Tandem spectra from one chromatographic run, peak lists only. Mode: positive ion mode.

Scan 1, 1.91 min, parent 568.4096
184.073: 129, 492.345: 75, 510.355: 999, 568.409: 147

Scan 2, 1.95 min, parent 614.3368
104.108: 48, 451.222: 233, 473.265: 320, 532.337: 999, 554.320: 130, 614.339: 866

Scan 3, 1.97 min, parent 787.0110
473.266: 177, 532.339: 999, 787.012: 275

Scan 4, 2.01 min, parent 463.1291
59.063: 33, 73.049: 35, 149.040: 35, 207.035: 323, 223.064: 544, 265.031: 41, 267.008: 111, 281.052: 999, 297.082: 352, 301.140: 103, 341.013: 59, 342.020: 54, 355.070: 311, 371.097: 291, 429.097: 64, 430.089: 79, 445.128: 36, 445.199: 59, 446.118: 108, 446.134: 44

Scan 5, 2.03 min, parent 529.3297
86.098: 7, 104.108: 69, 162.948: 11, 184.076: 6, 240.101: 11, 309.214: 7, 316.954: 7, 327.289: 29, 433.211: 13, 433.270: 8, 445.203: 31, 489.230: 14, 490.785: 8, 492.277: 21, 492.346: 100, 499.793: 47, 527.643: 11, 529.329: 999

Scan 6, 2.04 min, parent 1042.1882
473.264: 271, 474.269: 57, 532.339: 999, 533.339: 432, 1039.368: 32, 1042.186: 891

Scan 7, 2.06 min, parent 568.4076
184.073: 104, 492.346: 70, 510.357: 999, 568.410: 157

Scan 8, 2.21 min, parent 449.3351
59.062: 532, 88.110: 21, 388.982: 28, 389.127: 16, 449.339: 999

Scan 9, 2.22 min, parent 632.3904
101.105: 29, 102.129: 217, 180.982: 11, 185.090: 7, 213.114: 18, 359.167: 36, 469.362: 83, 588.286: 7, 597.383: 47, 597.410: 7, 614.477: 14, 632.398: 999

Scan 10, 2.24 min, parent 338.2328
59.062: 999, 60.064: 132, 60.083: 150, 101.063: 39, 279.166: 43, 280.101: 32, 296.218: 45

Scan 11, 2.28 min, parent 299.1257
57.072: 40, 59.063: 90, 96.951: 131, 130.939: 786, 150.024: 61, 151.027: 72, 152.029: 47, 153.016: 106, 156.101: 31, 180.978: 35, 187.001: 948, 209.081: 29, 216.948: 31, 243.063: 436, 257.961: 34, 257.981: 40, 280.931: 66, 281.153: 62, 281.246: 55, 282.129: 36, 282.282: 34, 299.128: 999

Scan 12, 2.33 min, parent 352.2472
74.098: 999, 279.092: 45, 335.224: 34, 335.288: 87

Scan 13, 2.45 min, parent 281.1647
121.028: 32, 123.034: 35, 149.023: 621, 150.026: 858, 151.027: 999, 205.086: 65, 206.089: 92, 207.092: 218, 281.165: 299

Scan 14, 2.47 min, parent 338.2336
59.063: 999, 60.064: 210, 60.082: 130, 101.057: 31, 149.020: 50, 321.181: 34, 321.274: 71

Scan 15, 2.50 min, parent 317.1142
59.061: 21, 88.113: 27, 98.975: 28, 128.956: 11, 256.964: 309, 257.258: 13, 257.977: 12, 258.253: 27, 272.968: 15, 274.975: 19, 282.177: 10, 282.252: 23, 298.959: 23, 299.180: 11, 299.245: 16, 300.260: 16, 317.115: 999

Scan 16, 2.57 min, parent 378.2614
83.087: 93, 88.116: 31, 98.977: 33, 100.112: 999, 145.122: 32, 149.020: 48, 214.950: 44, 218.057: 44, 256.965: 98, 257.964: 186, 262.050: 72, 279.160: 58, 343.218: 43, 361.224: 151, 361.320: 192

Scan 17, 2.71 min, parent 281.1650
121.028: 34, 122.031: 30, 149.023: 539, 150.025: 858, 151.028: 999, 205.085: 46, 206.088: 83, 207.091: 190, 281.165: 275

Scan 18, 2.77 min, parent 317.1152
59.062: 23, 86.100: 8, 88.111: 18, 89.110: 11, 98.975: 31, 128.954: 15, 136.929: 12, 180.145: 9, 194.964: 9, 196.915: 8, 210.996: 13, 214.953: 14, 216.076: 11, 244.200: 15, 256.965: 273, 256.996: 21, 257.960: 25, 258.248: 21, 264.241: 10, 274.978: 24, 282.214: 9, 282.253: 15, 282.268: 10, 298.895: 24, 298.989: 14, 300.217: 18, 300.258: 18, 300.271: 12, 300.296: 12, 317.116: 999

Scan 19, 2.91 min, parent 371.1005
57.072: 36, 59.063: 999, 73.049: 81, 111.044: 83, 129.054: 322, 166.953: 109, 244.934: 44, 244.949: 101, 250.964: 89, 250.980: 38, 265.020: 39, 266.998: 702, 268.977: 451, 281.051: 195, 285.178: 54, 292.870: 41, 310.307: 50, 353.271: 30, 353.956: 60, 355.071: 844, 355.092: 53, 355.219: 295, 371.103: 979

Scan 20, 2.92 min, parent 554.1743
207.032: 74, 223.063: 223, 266.999: 139, 281.051: 181, 297.081: 57, 355.070: 611, 371.101: 999, 519.136: 54, 537.147: 106, 554.176: 288

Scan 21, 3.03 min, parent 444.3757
59.063: 297, 59.088: 10, 88.111: 29, 102.127: 14, 109.098: 12, 132.137: 13, 139.112: 16, 149.021: 14, 185.117: 69, 278.961: 9, 297.238: 29, 301.143: 24, 302.147: 37, 315.182: 17, 315.257: 20, 324.241: 21, 329.295: 15, 340.002: 9, 341.276: 10, 384.038: 16, 384.275: 11, 385.202: 11, 386.327: 19, 391.330: 16, 403.214: 11, 409.225: 11, 409.264: 24, 409.335: 21, 427.251: 13, 427.274: 11, 427.309: 40, 427.376: 76, 427.406: 26, 444.380: 999

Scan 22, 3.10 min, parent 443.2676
309.211: 899, 327.221: 33, 383.246: 146, 408.259: 37, 443.268: 999

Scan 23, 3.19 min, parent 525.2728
213.006: 34, 367.287: 38, 391.215: 190, 405.228: 36, 465.251: 999, 525.273: 414

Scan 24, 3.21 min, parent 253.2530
56.056: 89, 81.068: 54, 127.084: 320, 218.143: 88, 223.119: 134, 235.217: 92, 236.169: 999, 253.257: 95

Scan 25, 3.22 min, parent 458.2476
71.087: 19, 125.022: 25, 153.020: 50, 171.024: 19, 187.987: 40, 206.000: 151, 315.177: 139, 324.187: 601, 327.283: 143, 327.302: 26, 398.216: 161, 398.242: 58, 398.298: 66, 423.310: 45, 423.352: 45, 440.243: 146, 441.318: 215, 458.242: 999

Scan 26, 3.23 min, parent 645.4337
301.141: 999, 367.282: 117, 645.439: 256

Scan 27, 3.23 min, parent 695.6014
350.311: 33, 351.309: 999, 580.538: 401, 695.600: 549

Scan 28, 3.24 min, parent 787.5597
309.210: 123, 383.250: 57, 401.255: 40, 443.268: 624, 635.496: 62, 653.503: 55, 727.542: 278, 787.559: 999

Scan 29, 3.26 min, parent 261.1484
59.064: 37, 88.110: 39, 98.976: 999, 99.980: 244, 119.089: 65, 140.003: 313, 141.005: 205, 141.040: 42, 142.030: 57, 158.998: 251, 159.032: 408, 160.006: 274, 160.038: 327, 160.137: 53, 200.024: 50, 201.026: 143, 201.059: 211, 201.117: 59, 220.057: 97, 220.095: 35, 226.186: 134, 242.964: 37, 243.125: 93, 244.112: 111, 244.156: 139

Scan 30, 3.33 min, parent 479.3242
59.063: 31, 88.113: 999, 89.116: 216, 479.330: 168

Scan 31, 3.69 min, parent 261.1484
56.966: 30, 88.112: 38, 98.976: 999, 99.977: 323, 116.994: 43, 140.001: 225, 140.999: 62, 141.013: 77, 142.043: 84, 158.996: 193, 159.033: 325, 160.005: 181, 160.035: 44, 160.045: 38, 184.099: 41, 200.969: 43, 200.992: 99, 201.021: 43, 201.059: 188, 201.098: 199, 202.108: 128, 219.068: 89, 220.103: 134, 226.149: 30, 226.189: 94, 242.936: 47, 244.123: 110

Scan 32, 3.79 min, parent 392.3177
71.087: 34, 149.023: 999, 150.026: 522, 167.034: 142, 168.037: 71, 279.159: 44, 280.163: 89

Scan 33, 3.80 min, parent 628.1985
207.032: 49, 223.063: 214, 241.076: 39, 267.000: 160, 281.051: 161, 297.083: 85, 341.018: 154, 355.070: 826, 371.101: 999, 429.087: 147, 445.120: 280, 593.157: 66, 611.163: 40, 628.197: 816

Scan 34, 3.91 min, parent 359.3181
59.063: 59, 88.110: 32, 128.954: 76, 234.918: 87, 256.963: 80, 257.967: 40, 298.938: 55, 301.142: 999, 341.013: 59, 341.312: 105, 342.098: 868, 359.318: 175

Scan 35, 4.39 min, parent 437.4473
88.113: 363, 149.024: 107, 150.024: 35, 217.053: 128, 235.066: 50, 261.043: 313, 279.053: 38, 350.342: 55, 377.127: 999, 392.291: 150, 395.133: 31, 396.289: 33, 420.322: 86, 437.446: 339

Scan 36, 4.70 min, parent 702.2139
207.032: 22, 223.063: 101, 267.000: 69, 281.052: 119, 297.083: 77, 315.093: 27, 341.018: 186, 355.070: 459, 371.102: 493, 429.090: 341, 445.121: 351, 463.131: 16, 503.107: 16, 519.140: 30, 651.144: 18, 667.180: 119, 685.189: 22, 702.216: 999

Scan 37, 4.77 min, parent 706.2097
223.063: 32, 225.060: 33, 267.000: 20, 268.995: 31, 281.049: 21, 283.049: 34, 284.051: 18, 297.083: 16, 299.082: 28, 341.016: 24, 342.021: 21, 343.018: 66, 344.023: 30, 345.010: 25, 355.072: 47, 356.074: 60, 357.068: 155, 358.069: 78, 359.065: 84, 371.103: 50, 372.100: 67, 373.099: 191, 374.103: 74, 375.096: 91, 430.095: 27, 431.092: 103, 432.086: 60, 433.088: 91, 445.124: 20, 446.119: 27, 447.121: 119, 448.117: 63, 449.113: 98, 671.185: 100, 689.202: 21, 706.213: 999

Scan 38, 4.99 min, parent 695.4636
580.539: 999, 695.469: 230

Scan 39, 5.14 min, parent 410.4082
57.072: 19, 59.062: 424, 86.099: 18, 88.111: 24, 115.085: 19, 132.137: 286, 149.023: 327, 150.026: 275, 151.027: 169, 167.033: 39, 168.038: 39, 169.039: 27, 280.164: 22, 281.166: 96, 352.359: 54, 393.289: 570, 410.411: 999

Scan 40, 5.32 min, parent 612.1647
207.032: 73, 223.064: 165, 266.999: 54, 281.051: 545, 297.083: 373, 299.064: 67, 355.070: 605, 371.103: 74, 373.075: 33, 595.137: 169, 612.166: 999

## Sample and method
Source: Homo sapiens
Study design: Plasma from bariatric weight loss clinic patients with different glycemic status (normoglycemic, pre-diabetic, diabetic) and with or without neuropathy was profiled by untargeted metabolomics. The design allows comparing glycemic groups and neuropathy status.
This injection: run type: standard; method: reversed-phase LC-MS positive mode QTOF; material: lipid standards
Study: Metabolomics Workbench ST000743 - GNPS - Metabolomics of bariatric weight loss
